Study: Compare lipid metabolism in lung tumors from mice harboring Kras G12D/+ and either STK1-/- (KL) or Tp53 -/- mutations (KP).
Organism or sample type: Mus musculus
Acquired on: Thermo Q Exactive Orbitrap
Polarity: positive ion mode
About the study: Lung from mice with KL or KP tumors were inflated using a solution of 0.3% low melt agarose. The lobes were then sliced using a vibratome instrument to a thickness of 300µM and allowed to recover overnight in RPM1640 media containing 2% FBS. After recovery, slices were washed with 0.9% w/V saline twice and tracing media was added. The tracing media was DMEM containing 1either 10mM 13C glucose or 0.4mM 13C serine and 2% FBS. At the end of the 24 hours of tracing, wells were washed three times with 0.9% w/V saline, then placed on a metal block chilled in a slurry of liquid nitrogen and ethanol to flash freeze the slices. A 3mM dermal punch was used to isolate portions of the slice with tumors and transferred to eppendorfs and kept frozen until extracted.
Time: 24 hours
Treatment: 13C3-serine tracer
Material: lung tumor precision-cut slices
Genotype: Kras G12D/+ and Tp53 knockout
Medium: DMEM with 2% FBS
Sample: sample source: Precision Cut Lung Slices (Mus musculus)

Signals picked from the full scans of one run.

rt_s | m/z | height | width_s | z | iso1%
99 | 448.667 | 1.1e6 | 13 | - | -
99 | 492.648 | 1.1e6 | 8 | - | -
99 | 390.708 | 9.7e5 | 13 | - | -
99 | 564.584 | 8.4e5 | 9 | - | -
99 | 608.566 | 7.0e5 | 7 | - | -
99 | 566.581 | 6.7e5 | 11 | - | -
99 | 278.868 | 9.6e5 | 18 | - | -
99 | 450.664 | 6.3e5 | 11 | - | -
99 | 274.791 | 6.2e5 | 17 | - | -
100 | 388.711 | 1.2e6 | 14 | - | -
100 | 508.623 | 7.8e5 | 11 | - | -
100 | 622.542 | 7.7e5 | 9 | - | -
100 | 506.626 | 1.0e6 | 11 | - | -
100 | 504.628 | 9.8e5 | 12 | - | -
100 | 270.797 | 9.2e5 | 16 | - | -
100 | 422.823 | 7.2e5 | 18 | - | -
100 | 282.109 | 7.2e5 | 7 | - | -
100 | 478.785 | 7.0e5 | 13 | - | -
100 | 308.878 | 6.2e5 | 17 | - | -
101 | 280.151 | 2.3e6 | 8 | 1 | 16
101 | 296.125 | 1.2e6 | 7 | 1 | 17
101 | 271.964 | 1.1e6 | 23 | - | -
101 | 280.865 | 9.0e5 | 18 | - | -
101 | 276.961 | 8.4e5 | 21 | 1 | 21
101 | 360.871 | 7.5e5 | 21 | - | -
101 | 442.874 | 1.9e6 | 21 | - | -
101 | 420.826 | 1.5e6 | 17 | - | -
101 | 302.912 | 9.1e5 | 21 | - | -
101 | 362.868 | 8.5e5 | 18 | - | -
101 | 500.832 | 8.3e5 | 18 | - | -
102 | 418.829 | 1.1e6 | 14 | - | -
102 | 396.782 | 8.4e5 | 14 | - | -
102 | 310.875 | 6.6e5 | 14 | - | -
102 | 526.874 | 1.2e6 | 20 | - | -
102 | 502.829 | 9.4e5 | 17 | - | -
102 | 584.832 | 9.3e5 | 17 | - | -
102 | 608.877 | 9.3e5 | 21 | - | -
102 | 560.788 | 6.6e5 | 14 | - | -
103 | 261.130 | 2.5e6 | 25 | 1 | 13
103 | 274.964 | 2.3e6 | 22 | - | -
103 | 305.157 | 9.0e5 | 27 | - | -
103 | 582.835 | 6.4e5 | 16 | - | -
104 | 326.957 | 1.3e6 | 26 | - | -
104 | 324.040 | 6.3e5 | 29 | - | -
104 | 444.871 | 2.0e6 | 19 | - | -
104 | 524.877 | 1.2e6 | 20 | - | -
104 | 606.880 | 1.1e6 | 18 | - | -
105 | 384.915 | 2.2e6 | 21 | - | -
105 | 463.015 | 1.6e6 | 32 | - | -
105 | 408.960 | 6.1e6 | 27 | - | -
105 | 386.912 | 1.6e6 | 20 | - | -
105 | 550.918 | 1.4e6 | 24 | - | -
105 | 438.970 | 9.1e5 | 23 | - | -
105 | 656.965 | 6.9e5 | 27 | - | -
106 | 262.925 | 3.1e6 | 23 | - | -
106 | 468.915 | 2.1e6 | 21 | - | -
106 | 548.921 | 2.0e6 | 21 | - | -
106 | 574.962 | 1.1e6 | 27 | - | -
106 | 436.800 | 9.1e5 | 19 | - | -
106 | 714.924 | 7.2e5 | 18 | - | -
106 | 690.879 | 7.0e5 | 18 | - | -
106 | 496.929 | 7.0e5 | 21 | - | -
106 | 381.011 | 6.3e5 | 32 | - | -
106 | 630.924 | 1.5e6 | 21 | 1 | 18
106 | 518.803 | 7.7e5 | 16 | - | -
106 | 434.803 | 6.5e5 | 18 | - | -
107 | 460.845 | 1.1e6 | 20 | - | -
107 | 688.883 | 8.4e5 | 17 | - | -
108 | 290.938 | 1.2e6 | 20 | - | -
108 | 520.973 | 1.1e6 | 23 | - | -
108 | 458.848 | 1.1e6 | 18 | - | -
108 | 354.024 | 9.3e5 | 26 | - | -
108 | 540.851 | 7.4e5 | 19 | - | -
108 | 490.963 | 6.2e6 | 27 | - | -
108 | 298.024 | 1.8e6 | 27 | - | -
108 | 484.889 | 1.3e6 | 20 | - | -
108 | 265.111 | 1.2e6 | 37 | - | -
108 | 712.927 | 1.1e6 | 20 | - | -
108 | 632.921 | 9.2e5 | 23 | - | -
108 | 624.851 | 6.7e5 | 16 | - | -
108 | 522.911 | 6.3e5 | 20 | - | -
109 | 572.966 | 3.9e6 | 26 | - | -
109 | 466.918 | 3.5e6 | 22 | - | -
109 | 276.902 | 2.1e6 | 20 | - | -
109 | 410.957 | 2.0e6 | 24 | - | -
109 | 277.105 | 1.4e6 | 29 | - | -
109 | 402.886 | 8.3e5 | 24 | - | -
109 | 542.848 | 7.5e5 | 19 | - | -
109 | 602.976 | 6.5e5 | 23 | - | -
109 | 597.010 | 5.7e6 | 32 | - | -
109 | 424.934 | 2.6e6 | 25 | 1 | 10
109 | 506.937 | 2.3e6 | 24 | - | -
109 | 326.056 | 1.6e6 | 28 | - | -
109 | 564.895 | 1.2e6 | 20 | - | -
109 | 300.012 | 9.0e5 | 26 | - | -
110 | 400.889 | 1.3e6 | 20 | - | -
110 | 352.004 | 7.0e5 | 38 | - | -
110 | 340.071 | 2.4e6 | 26 | - | -
110 | 588.940 | 1.5e6 | 22 | - | -
110 | 377.106 | 1.2e6 | 19 | - | -
110 | 329.019 | 7.6e5 | 27 | - | -
110 | 393.108 | 7.4e5 | 15 | - | -
111 | 679.013 | 2.5e6 | 30 | - | -
111 | 553.168 | 2.3e6 | 20 | 1 | 21
111 | 492.960 | 2.0e6 | 25 | 1 | 11
111 | 482.892 | 1.7e6 | 21 | - | -
111 | 545.018 | 1.7e6 | 30 | - | -
111 | 444.098 | 1.5e6 | 21 | - | -
111 | 736.972 | 1.3e6 | 24 | - | -
111 | 278.899 | 9.9e5 | 18 | - | -
111 | 355.046 | 8.8e5 | 24 | - | -
111 | 491.966 | 7.6e5 | 25 | - | -
111 | 448.143 | 2.7e6 | 19 | 1 | 12
111 | 397.170 | 1.4e6 | 15 | 1 | 14
111 | 328.035 | 1.1e6 | 25 | - | -
111 | 566.892 | 8.4e5 | 21 | - | -
111 | 694.987 | 7.8e5 | 25 | - | -
111 | 500.991 | 7.4e5 | 34 | - | -
111 | 648.895 | 6.5e5 | 16 | - | -
112 | 392.105 | 6.5e6 | 17 | - | -
112 | 391.121 | 3.4e6 | 19 | 1 | 16
112 | 302.074 | 3.1e6 | 20 | - | -
112 | 508.934 | 9.7e5 | 24 | - | -
112 | 598.014 | 9.5e5 | 29 | - | -
112 | 342.931 | 9.0e5 | 20 | - | -
112 | 284.009 | 8.8e5 | 24 | - | -
112 | 316.027 | 8.4e5 | 26 | - | -
112 | 356.045 | 6.4e5 | 26 | - | -
112 | 654.969 | 2.1e6 | 29 | - | -
112 | 408.079 | 1.6e6 | 19 | 1 | 14
112 | 419.152 | 1.5e6 | 19 | - | -
112 | 619.197 | 1.3e6 | 18 | - | -
112 | 474.108 | 1.1e6 | 17 | - | -
112 | 670.943 | 9.8e5 | 21 | - | -
112 | 407.095 | 9.0e5 | 19 | - | -
112 | 627.020 | 8.7e5 | 29 | - | -
112 | 421.132 | 8.3e5 | 19 | - | -
112 | 646.898 | 7.9e5 | 19 | - | -
113 | 295.115 | 7.5e5 | 38 | - | -
113 | 314.982 | 2.9e6 | 24 | - | -
113 | 286.970 | 1.3e6 | 29 | - | -
114 | 378.069 | 2.6e6 | 19 | - | -
114 | 473.124 | 8.0e5 | 17 | - | -
114 | 254.983 | 1.2e6 | 40 | - | -
115 | 363.098 | 1.2e6 | 18 | - | -
115 | 464.952 | 8.9e5 | 27 | - | -
115 | 546.955 | 7.7e5 | 23 | - | -
115 | 464.117 | 7.5e5 | 22 | - | -
116 | 530.981 | 3.9e6 | 28 | - | -
116 | 526.101 | 1.1e6 | 20 | - | -
117 | 612.984 | 1.6e6 | 26 | - | -
117 | 448.978 | 5.6e6 | 29 | - | -
117 | 434.007 | 1.9e6 | 35 | - | -
117 | 418.988 | 7.4e5 | 37 | - | -
118 | 384.077 | 7.5e5 | 21 | - | -
119 | 311.089 | 1.3e6 | 31 | - | -
119 | 285.995 | 6.5e5 | 30 | - | -
120 | 366.975 | 3.8e6 | 30 | - | -
120 | 449.981 | 6.2e5 | 27 | - | -
120 | 310.040 | 9.0e5 | 34 | - | -
121 | 300.946 | 1.9e6 | 28 | - | -
121 | 382.949 | 7.6e5 | 26 | - | -
122 | 299.089 | 7.2e5 | 35 | - | -
123 | 531.002 | 7.0e5 | 29 | - | -
124 | 313.104 | 6.8e5 | 37 | - | -
126 | 292.959 | 7.5e5 | 29 | - | -
130 | 357.131 | 7.7e5 | 34 | - | -
149 | 371.146 | 6.4e5 | 34 | 1 | 20
154 | 344.984 | 9.4e5 | 88 | 1 | 9
154 | 274.139 | 2.4e6 | 30 | - | -
155 | 356.142 | 7.1e5 | 27 | 1 | 17
156 | 268.131 | 5.8e6 | 31 | 1 | 17
177 | 262.982 | 6.8e5 | 113 | 1 | 8
216 | 372.101 | 6.8e5 | 69 | 1 | 9
227 | 371.101 | 2.4e6 | 133 | - | -
229 | 334.186 | 8.1e5 | 54 | - | -
230 | 264.158 | 1.8e6 | 32 | 1 | 13
234 | 283.150 | 9.5e5 | 24 | - | -
235 | 289.158 | 9.2e5 | 19 | - | -
235 | 370.158 | 9.1e5 | 20 | 1 | 15
238 | 282.147 | 6.9e6 | 23 | - | -
238 | 288.154 | 6.5e6 | 20 | - | -
238 | 304.128 | 1.3e6 | 20 | - | -
239 | 509.356 | 5.8e6 | 19 | - | -
239 | 303.239 | 6.2e5 | 28 | - | -
240 | 531.338 | 2.5e6 | 16 | 1 | 27
240 | 287.244 | 1.7e6 | 103 | - | -
242 | 510.360 | 1.6e6 | 18 | 1 | 14
242 | 268.226 | 1.2e6 | 19 | - | -
244 | 286.238 | 8.7e5 | 21 | - | -
250 | 317.189 | 2.4e6 | 9 | - | -
250 | 339.171 | 6.2e5 | 8 | 1 | 16
256 | 278.173 | 8.8e5 | 8 | 1 | 13
257 | 336.202 | 1.0e6 | 16 | - | -
257 | 309.215 | 8.3e5 | 7 | 1 | 15
257 | 287.233 | 8.2e5 | 7 | 1 | 15
259 | 265.189 | 2.8e6 | 7 | - | -
259 | 302.255 | 7.8e5 | 7 | 1 | 14
260 | 299.162 | 1.5e6 | 7 | 1 | 13
262 | 299.201 | 6.8e5 | 6 | 1 | 19
